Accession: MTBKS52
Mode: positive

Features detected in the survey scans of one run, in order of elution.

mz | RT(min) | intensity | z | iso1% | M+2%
165.987 | 12.53 | 2.0e1 | - | - | -
223.988 | 12.54 | 2.4e1 | - | - | -
128.956 | 12.54 | 2.0e1 | - | - | -
125.970 | 12.54 | 1.2e1 | - | - | -
144.986 | 12.55 | 1.3e1 | - | - | -
101.080 | 12.56 | 1.5e1 | - | - | -
140.958 | 12.56 | 1.2e1 | - | - | -
295.875 | 12.56 | 9.1e0 | - | - | -
100.017 | 12.57 | 1.2e1 | - | - | -
279.152 | 12.57 | 9.1e0 | - | - | -
100.962 | 12.57 | 5.8e0 | - | - | -
101.013 | 12.57 | 8.6e0 | - | - | -
149.026 | 12.58 | 3.6e1 | - | - | -
301.139 | 12.60 | 2.7e1 | - | - | -
149.954 | 12.60 | 7.1e0 | - | - | -
243.877 | 12.61 | 1.4e1 | - | - | -
205.078 | 12.61 | 1.1e1 | - | - | -
243.882 | 12.62 | 1.9e1 | - | - | -
130.012 | 12.63 | 1.4e1 | - | - | -
113.969 | 12.63 | 4.3e1 | - | - | -
145.955 | 12.63 | 2.1e1 | - | - | -
112.975 | 12.63 | 9.3e0 | - | - | -
417.216 | 12.63 | 8.1e0 | - | - | -
115.970 | 12.64 | 3.5e1 | - | - | -
108.963 | 12.64 | 8.1e0 | - | - | -
101.018 | 12.65 | 9.1e0 | - | - | -
158.962 | 12.67 | 4.1e1 | - | - | -
128.957 | 12.67 | 2.1e1 | - | - | -
156.989 | 12.67 | 1.5e1 | - | - | -
223.987 | 12.68 | 3.0e1 | - | - | -
113.021 | 12.68 | 2.9e1 | - | - | -
140.999 | 12.68 | 2.9e1 | - | - | -
137.971 | 12.68 | 1.4e1 | - | - | -
130.973 | 12.68 | 1.2e1 | - | - | -
158.965 | 12.69 | 4.0e1 | - | - | -
124.969 | 12.70 | 9.1e0 | - | - | -
166.976 | 12.70 | 8.0e0 | - | - | -
154.975 | 12.71 | 2.8e1 | - | - | -
100.019 | 12.71 | 1.3e1 | - | - | -
186.976 | 12.72 | 3.6e1 | - | - | -
165.988 | 12.72 | 2.4e1 | - | - | -
110.520 | 12.73 | 8.1e0 | - | - | -
125.966 | 12.73 | 7.1e0 | - | - | -
154.998 | 12.74 | 1.3e1 | - | - | -
130.015 | 12.74 | 1.1e1 | - | - | -
143.964 | 12.74 | 4.7e1 | - | - | -
433.209 | 12.74 | 9.1e0 | - | - | -
302.880 | 12.74 | 6.1e0 | - | - | -
241.882 | 12.75 | 2.2e1 | - | - | -
140.960 | 12.75 | 1.6e1 | - | - | -
108.967 | 12.75 | 8.1e0 | - | - | -
141.002 | 12.76 | 2.7e1 | - | - | -
112.522 | 12.76 | 2.6e1 | - | - | -
100.014 | 12.76 | 1.2e1 | - | - | -
137.965 | 12.76 | 1.1e1 | - | - | -
109.027 | 12.76 | 7.1e0 | - | - | -
182.965 | 12.77 | 4.9e1 | - | - | -
159.976 | 12.79 | 7.7e0 | - | - | -
140.966 | 12.79 | 1.4e1 | - | - | -
489.233 | 12.80 | 2.5e1 | - | - | -
113.018 | 12.80 | 2.4e1 | - | - | -
130.011 | 12.80 | 9.1e0 | - | - | -
163.989 | 12.80 | 6.1e0 | - | - | -
124.970 | 12.81 | 8.1e0 | - | - | -
125.967 | 12.82 | 1.3e1 | - | - | -
140.999 | 12.84 | 3.7e1 | - | - | -
128.959 | 12.84 | 1.2e1 | - | - | -
178.984 | 12.84 | 1.0e1 | - | - | -
100.968 | 12.84 | 9.1e0 | - | - | -
110.527 | 12.84 | 7.1e0 | - | - | -
130.969 | 12.85 | 1.5e1 | - | - | -
142.997 | 12.86 | 1.4e1 | - | - | -
117.964 | 12.86 | 9.1e0 | - | - | -
124.962 | 12.86 | 6.1e0 | - | - | -
144.988 | 12.87 | 1.1e1 | - | - | -
340.347 | 12.88 | 2.4e1 | - | - | -
101.075 | 12.88 | 1.9e1 | - | - | -
178.990 | 12.88 | 1.4e1 | - | - | -
282.897 | 12.88 | 6.1e0 | - | - | -
109.524 | 12.88 | 5.8e0 | - | - | -
335.254 | 12.89 | 1.8e1 | - | - | -
491.247 | 12.90 | 1.7e1 | - | - | -
509.254 | 12.90 | 2.7e1 | - | - | -
158.968 | 12.91 | 4.4e1 | - | - | -
128.945 | 12.91 | 8.1e0 | - | - | -
102.036 | 12.91 | 7.1e0 | - | - | -
115.968 | 12.92 | 2.1e1 | - | - | -
112.974 | 12.94 | 1.0e1 | - | - | -
101.014 | 12.94 | 9.3e0 | - | - | -
141.958 | 12.95 | 4.2e1 | 1 | 12 | -
282.904 | 12.95 | 8.0e0 | - | - | -
433.220 | 12.96 | 9.4e0 | - | - | -
137.970 | 12.98 | 2.5e1 | - | - | -
243.884 | 12.98 | 2.2e1 | - | - | -
165.990 | 12.98 | 1.9e1 | - | - | -
125.975 | 12.98 | 1.2e1 | - | - | -
108.969 | 12.98 | 6.1e0 | - | - | -
545.353 | 12.99 | 1.5e1 | - | - | -
465.202 | 13.00 | 1.4e1 | - | - | -
102.514 | 13.00 | 6.1e0 | - | - | -
141.964 | 13.01 | 4.7e1 | - | - | -
588.329 | 13.01 | 1.5e1 | - | - | -
128.958 | 13.01 | 1.5e1 | - | - | -
284.914 | 13.01 | 1.6e1 | - | - | -
895.429 | 13.02 | 1.9e1 | - | - | -
241.880 | 13.03 | 2.5e1 | - | - | -
711.419 | 13.03 | 1.5e1 | - | - | -
183.965 | 13.03 | 9.1e0 | - | - | -
101.514 | 13.04 | 1.0e1 | - | - | -
109.529 | 13.04 | 6.5e0 | - | - | -
153.962 | 13.05 | 1.4e1 | - | - | -
130.975 | 13.05 | 1.0e1 | - | - | -
137.967 | 13.06 | 1.6e1 | - | - | -
125.970 | 13.06 | 1.2e1 | - | - | -
146.984 | 13.06 | 6.1e0 | - | - | -
108.965 | 13.06 | 6.1e0 | - | - | -
158.967 | 13.07 | 3.6e1 | - | - | -
145.955 | 13.07 | 1.9e1 | - | - | -
144.983 | 13.07 | 1.5e1 | - | - | -
114.019 | 13.07 | 8.1e0 | - | - | -
101.081 | 13.08 | 1.8e1 | - | - | -
186.973 | 13.09 | 4.3e1 | - | - | -
183.968 | 13.10 | 1.2e1 | - | - | -
149.026 | 13.10 | 8.1e0 | - | - | -
143.968 | 13.11 | 3.7e1 | - | - | -
340.340 | 13.11 | 2.5e1 | - | - | -
158.006 | 13.11 | 1.2e1 | - | - | -
113.020 | 13.12 | 2.5e1 | - | - | -
154.967 | 13.12 | 2.4e1 | - | - | -
156.990 | 13.12 | 1.1e1 | - | - | -
110.526 | 13.12 | 9.1e0 | - | - | -
715.169 | 13.12 | 8.1e0 | - | - | -
241.884 | 13.12 | 3.3e1 | - | - | -
223.985 | 13.14 | 2.7e1 | - | - | -
130.969 | 13.14 | 8.1e0 | - | - | -
112.980 | 13.14 | 7.1e0 | - | - | -
100.018 | 13.15 | 2.0e1 | - | - | -
142.993 | 13.15 | 1.9e1 | - | - | -
149.989 | 13.15 | 7.1e0 | - | - | -
113.969 | 13.16 | 3.8e1 | - | - | -
284.907 | 13.17 | 1.0e1 | - | - | -
144.986 | 13.18 | 1.1e1 | - | - | -
125.964 | 13.18 | 8.1e0 | - | - | -
153.975 | 13.19 | 9.1e0 | - | - | -
154.975 | 13.20 | 2.4e1 | - | - | -
419.249 | 13.21 | 7.1e0 | - | - | -
639.136 | 13.21 | 6.1e0 | - | - | -
111.523 | 13.22 | 4.5e1 | - | - | -
145.956 | 13.22 | 2.3e1 | - | - | -
223.987 | 13.23 | 3.6e1 | - | - | -
101.016 | 13.23 | 9.1e0 | - | - | -
243.884 | 13.24 | 2.9e1 | - | - | -
117.964 | 13.24 | 1.4e1 | - | - | -
110.024 | 13.25 | 3.9e1 | - | - | -
340.345 | 13.25 | 1.7e1 | - | - | -
101.075 | 13.26 | 2.2e1 | - | - | -
115.970 | 13.27 | 3.4e1 | - | - | -
128.956 | 13.27 | 1.3e1 | - | - | -
130.015 | 13.27 | 9.1e0 | - | - | -
156.991 | 13.28 | 1.9e1 | - | - | -
142.995 | 13.28 | 1.7e1 | - | - | -
111.525 | 13.28 | 5.0e1 | - | - | -
149.023 | 13.28 | 1.1e1 | - | - | -
241.882 | 13.29 | 3.5e1 | - | - | -
140.997 | 13.30 | 3.5e1 | - | - | -
144.986 | 13.30 | 1.7e1 | - | - | -
149.031 | 13.30 | 9.1e0 | - | - | -
141.960 | 13.31 | 4.5e1 | - | - | -
154.967 | 13.31 | 1.9e1 | - | - | -
130.965 | 13.31 | 8.1e0 | - | - | -
154.991 | 13.32 | 1.7e1 | - | - | -
138.980 | 13.34 | 1.3e1 | - | - | -
163.993 | 13.34 | 9.1e0 | - | - | -
243.880 | 13.35 | 2.5e1 | - | - | -
114.022 | 13.35 | 1.0e1 | - | - | -
101.968 | 13.35 | 8.7e0 | - | - | -
101.075 | 13.36 | 1.8e1 | - | - | -
286.894 | 13.36 | 1.0e1 | - | - | -
340.339 | 13.37 | 1.0e1 | - | - | -
353.253 | 13.38 | 4.8e1 | - | - | -
158.966 | 13.38 | 3.6e1 | - | - | -
125.969 | 13.38 | 1.0e1 | - | - | -
115.970 | 13.39 | 3.3e1 | - | - | -
158.002 | 13.39 | 1.4e1 | - | - | -
313.897 | 13.40 | 1.8e1 | - | - | -
100.966 | 13.40 | 8.1e0 | - | - | -
156.997 | 13.40 | 9.6e0 | - | - | -
715.141 | 13.43 | 1.0e1 | - | - | -
101.018 | 13.44 | 1.1e1 | - | - | -
142.995 | 13.45 | 1.5e1 | - | - | -
146.981 | 13.45 | 6.2e0 | - | - | -
539.165 | 13.45 | 2.8e1 | - | - | -
145.961 | 13.45 | 2.5e1 | - | - | -
178.988 | 13.45 | 1.3e1 | - | - | -
140.999 | 13.46 | 4.4e1 | - | - | -
531.244 | 13.46 | 2.1e1 | - | - | -
101.513 | 13.46 | 1.2e1 | - | - | -
100.020 | 13.47 | 1.5e1 | - | - | -
540.158 | 13.47 | 1.3e1 | - | - | -
111.124 | 13.47 | 9.1e0 | - | - | -
187.979 | 13.47 | 9.1e0 | - | - | -
245.878 | 13.48 | 1.3e1 | - | - | -
565.164 | 13.48 | 1.2e1 | - | - | -
578.152 | 13.50 | 1.7e1 | - | - | -
215.891 | 13.50 | 7.1e0 | - | - | -
154.970 | 13.51 | 2.4e1 | - | - | -
145.955 | 13.51 | 2.1e1 | - | - | -
284.908 | 13.51 | 1.5e1 | - | - | -
579.142 | 13.51 | 7.1e0 | - | - | -
141.963 | 13.51 | 4.3e1 | - | - | -
483.251 | 13.51 | 3.6e1 | - | - | -
304.968 | 13.51 | 1.4e1 | - | - | -
117.964 | 13.51 | 1.4e1 | - | - | -
715.130 | 13.51 | 1.3e1 | - | - | -
537.158 | 13.52 | 2.6e1 | - | - | -
534.459 | 13.52 | 6.1e0 | - | - | -
158.965 | 13.53 | 2.5e1 | - | - | -
158.004 | 13.53 | 1.1e1 | - | - | -
337.264 | 13.54 | 3.6e1 | - | - | -
448.242 | 13.54 | 2.0e1 | - | - | -
282.903 | 13.54 | 6.1e0 | - | - | -
290.600 | 13.55 | 3.2e1 | 2 | 31 | -
243.882 | 13.55 | 2.9e1 | - | - | -
183.964 | 13.55 | 8.1e0 | - | - | -
483.245 | 13.56 | 3.5e1 | - | - | -
142.995 | 13.56 | 1.7e1 | - | - | -
291.594 | 13.56 | 1.6e1 | - | - | -
156.994 | 13.56 | 1.4e1 | - | - | -
124.968 | 13.56 | 8.1e0 | - | - | -
300.970 | 13.56 | 1.6e1 | - | - | -
506.233 | 13.57 | 2.5e1 | - | - | -
100.962 | 13.57 | 7.1e0 | - | - | -
111.128 | 13.57 | 5.5e0 | - | - | -
186.976 | 13.58 | 3.9e1 | - | - | -
270.091 | 13.58 | 2.9e1 | - | - | -
290.605 | 13.58 | 2.7e1 | - | - | -
117.969 | 13.58 | 1.3e1 | - | - | -
565.179 | 13.58 | 8.1e0 | - | - | -
102.136 | 13.59 | 7.1e0 | - | - | -
100.019 | 13.60 | 2.0e1 | - | - | -
144.989 | 13.60 | 1.2e1 | - | - | -
143.962 | 13.61 | 4.6e1 | - | - | -
113.968 | 13.61 | 2.5e1 | - | - | -
300.968 | 13.61 | 1.3e1 | - | - | -
111.986 | 13.61 | 7.9e0 | - | - | -
542.136 | 13.61 | 5.4e0 | - | - | -
137.970 | 13.62 | 1.9e1 | - | - | -
243.878 | 13.63 | 2.9e1 | - | - | -
101.510 | 13.63 | 9.7e0 | - | - | -
256.911 | 13.63 | 7.6e0 | - | - | -
115.971 | 13.66 | 3.4e1 | - | - | -
182.963 | 13.67 | 4.4e1 | - | - | -
140.960 | 13.67 | 1.5e1 | - | - | -
153.962 | 13.67 | 9.7e0 | - | - | -
124.961 | 13.67 | 6.1e0 | - | - | -
115.966 | 13.67 | 2.7e1 | - | - | -
312.245 | 13.67 | 2.3e1 | - | - | -
155.000 | 13.67 | 1.1e1 | - | - | -
125.972 | 13.68 | 1.3e1 | - | - | -
541.148 | 13.68 | 7.1e0 | - | - | -
101.078 | 13.70 | 2.1e1 | - | - | -
109.523 | 13.71 | 6.1e0 | - | - | -
114.021 | 13.72 | 1.0e1 | - | - | -
274.839 | 13.72 | 6.1e0 | - | - | -
447.238 | 13.72 | 1.2e1 | - | - | -
286.909 | 13.72 | 1.0e1 | - | - | -
128.962 | 13.73 | 1.4e1 | - | - | -
256.915 | 13.73 | 1.1e1 | - | - | -
126.970 | 13.73 | 8.3e0 | - | - | -
182.967 | 13.74 | 4.8e1 | - | - | -
158.967 | 13.74 | 3.3e1 | - | - | -
336.322 | 13.74 | 3.3e1 | - | - | -
128.957 | 13.74 | 1.1e1 | - | - | -
113.020 | 13.75 | 3.5e1 | - | - | -
101.515 | 13.75 | 1.6e1 | - | - | -
223.989 | 13.77 | 3.0e1 | 1 | 23 | -
313.893 | 13.77 | 1.9e1 | - | - | -
465.245 | 13.77 | 1.6e1 | - | - | -
141.000 | 13.78 | 4.0e1 | - | - | -
101.076 | 13.78 | 2.2e1 | - | - | -
138.983 | 13.79 | 1.4e1 | - | - | -
526.405 | 13.79 | 9.1e0 | - | - | -
111.972 | 13.79 | 7.1e0 | - | - | -
524.344 | 13.80 | 2.9e1 | - | - | -
145.960 | 13.80 | 2.5e1 | - | - | -
165.988 | 13.81 | 2.4e1 | - | - | -
112.523 | 13.82 | 3.7e1 | - | - | -
552.520 | 13.83 | 8.1e0 | - | - | -
114.025 | 13.83 | 1.1e1 | - | - | -
284.905 | 13.84 | 2.5e1 | - | - | -
109.525 | 13.85 | 6.1e0 | - | - | -
223.986 | 13.86 | 3.8e1 | - | - | -
137.970 | 13.86 | 1.5e1 | - | - | -
291.878 | 13.86 | 8.1e0 | - | - | -
141.962 | 13.87 | 4.1e1 | - | - | -
241.882 | 13.87 | 3.0e1 | - | - | -
538.486 | 13.87 | 9.1e0 | - | - | -
337.251 | 13.87 | 8.1e0 | - | - | -
158.965 | 13.90 | 2.2e1 | - | - | -
100.020 | 13.90 | 1.9e1 | - | - | -
158.005 | 13.91 | 7.7e0 | - | - | -
304.892 | 13.91 | 7.1e0 | - | - | -
169.982 | 13.91 | 6.1e0 | - | - | -
145.959 | 13.93 | 2.4e1 | - | - | -
154.976 | 13.93 | 1.7e1 | - | - | -
125.970 | 13.94 | 1.1e1 | - | - | -
110.521 | 13.94 | 6.8e0 | - | - | -
101.016 | 13.94 | 1.2e1 | - | - | -
242.869 | 13.94 | 7.7e0 | - | - | -
494.461 | 13.94 | 6.1e0 | - | - | -
575.383 | 13.95 | 8.1e0 | - | - | -
141.989 | 13.96 | 4.3e1 | - | - | -
267.892 | 13.96 | 5.1e0 | - | - | -
241.886 | 13.97 | 3.1e1 | - | - | -
639.123 | 13.98 | 6.1e0 | - | - | -
156.993 | 13.99 | 2.0e1 | - | - | -
313.893 | 13.99 | 1.8e1 | - | - | -
100.016 | 13.99 | 1.5e1 | - | - | -
158.007 | 13.99 | 6.3e0 | - | - | -
165.987 | 14.00 | 2.1e1 | - | - | -
112.972 | 14.00 | 7.1e0 | - | - | -
633.352 | 14.01 | 6.1e0 | - | - | -
438.392 | 14.02 | 6.1e0 | - | - | -
112.968 | 14.04 | 6.1e0 | - | - | -
534.478 | 14.05 | 9.1e0 | - | - | -
195.995 | 14.05 | 8.1e0 | - | - | -
243.886 | 14.07 | 4.3e1 | - | - | -
113.972 | 14.07 | 2.7e1 | - | - | -
354.921 | 14.07 | 1.3e1 | - | - | -
114.019 | 14.07 | 9.2e0 | - | - | -
564.528 | 14.08 | 1.3e1 | - | - | -
124.964 | 14.08 | 6.6e0 | - | - | -
115.969 | 14.09 | 3.1e1 | - | - | -
223.990 | 14.09 | 3.0e1 | - | - | -
102.515 | 14.09 | 7.0e0 | - | - | -
112.521 | 14.10 | 3.8e1 | - | - | -
137.968 | 14.10 | 1.6e1 | - | - | -
160.987 | 14.10 | 9.1e0 | - | - | -
109.526 | 14.10 | 8.1e0 | - | - | -
101.076 | 14.11 | 3.1e1 | - | - | -
100.963 | 14.11 | 1.4e1 | - | - | -
158.965 | 14.11 | 2.8e1 | - | - | -
588.505 | 14.12 | 6.1e0 | - | - | -
566.543 | 14.13 | 1.2e1 | - | - | -
399.288 | 14.13 | 1.2e1 | - | - | -
524.493 | 14.13 | 6.6e0 | - | - | -
101.513 | 14.14 | 1.3e1 | - | - | -
112.965 | 14.14 | 7.9e0 | - | - | -
113.969 | 14.15 | 2.6e1 | - | - | -
113.019 | 14.16 | 3.3e1 | - | - | -
333.147 | 14.16 | 1.8e1 | - | - | -
291.881 | 14.16 | 1.0e1 | - | - | -
618.558 | 14.16 | 6.1e0 | - | - | -
243.882 | 14.16 | 4.4e1 | - | - | -
141.960 | 14.16 | 3.4e1 | - | - | -
101.015 | 14.16 | 1.9e1 | - | - | -
117.963 | 14.18 | 1.5e1 | - | - | -
114.021 | 14.18 | 1.0e1 | - | - | -
494.449 | 14.20 | 1.2e1 | - | - | -
518.446 | 14.20 | 7.1e0 | - | - | -
532.386 | 14.21 | 3.7e1 | - | - | -
138.978 | 14.21 | 1.4e1 | - | - | -
713.424 | 14.21 | 6.1e0 | - | - | -
286.894 | 14.22 | 1.3e1 | - | - | -
110.524 | 14.22 | 7.1e0 | - | - | -
140.999 | 14.22 | 4.8e1 | - | - | -
711.420 | 14.22 | 4.1e1 | - | - | -
141.989 | 14.22 | 3.7e1 | - | - | -
158.970 | 14.22 | 2.8e1 | - | - | -
100.017 | 14.22 | 2.2e1 | - | - | -
113.970 | 14.22 | 2.1e1 | - | - | -
454.428 | 14.22 | 1.0e1 | - | - | -
729.459 | 14.22 | 6.2e0 | - | - | -
613.187 | 14.22 | 6.1e0 | - | - | -
153.127 | 14.22 | 6.1e0 | - | - | -
178.999 | 14.23 | 1.1e1 | - | - | -
185.991 | 14.24 | 1.1e1 | - | - | -
504.432 | 14.24 | 1.0e1 | - | - | -
778.478 | 14.24 | 9.7e0 | - | - | -
109.525 | 14.24 | 7.1e0 | - | - | -
154.977 | 14.25 | 2.2e1 | - | - | -
165.991 | 14.25 | 1.7e1 | - | - | -
183.961 | 14.25 | 1.1e1 | - | - | -
145.958 | 14.26 | 2.6e1 | - | - | -
536.489 | 14.26 | 9.1e0 | - | - | -
487.299 | 14.26 | 7.1e0 | - | - | -
144.983 | 14.27 | 1.6e1 | - | - | -
101.514 | 14.27 | 1.5e1 | - | - | -
525.505 | 14.28 | 7.1e0 | - | - | -
243.877 | 14.29 | 3.6e1 | - | - | -
617.394 | 14.29 | 2.8e1 | - | - | -
355.272 | 14.29 | 2.3e1 | - | - | -
581.354 | 14.29 | 7.1e0 | - | - | -
618.563 | 14.29 | 5.9e0 | - | - | -
633.380 | 14.30 | 2.4e1 | - | - | -
600.369 | 14.30 | 1.6e1 | - | - | -
480.430 | 14.30 | 1.2e1 | - | - | -
156.993 | 14.30 | 1.1e1 | - | - | -
632.576 | 14.30 | 9.1e0 | - | - | -
182.184 | 14.30 | 8.1e0 | - | - | -
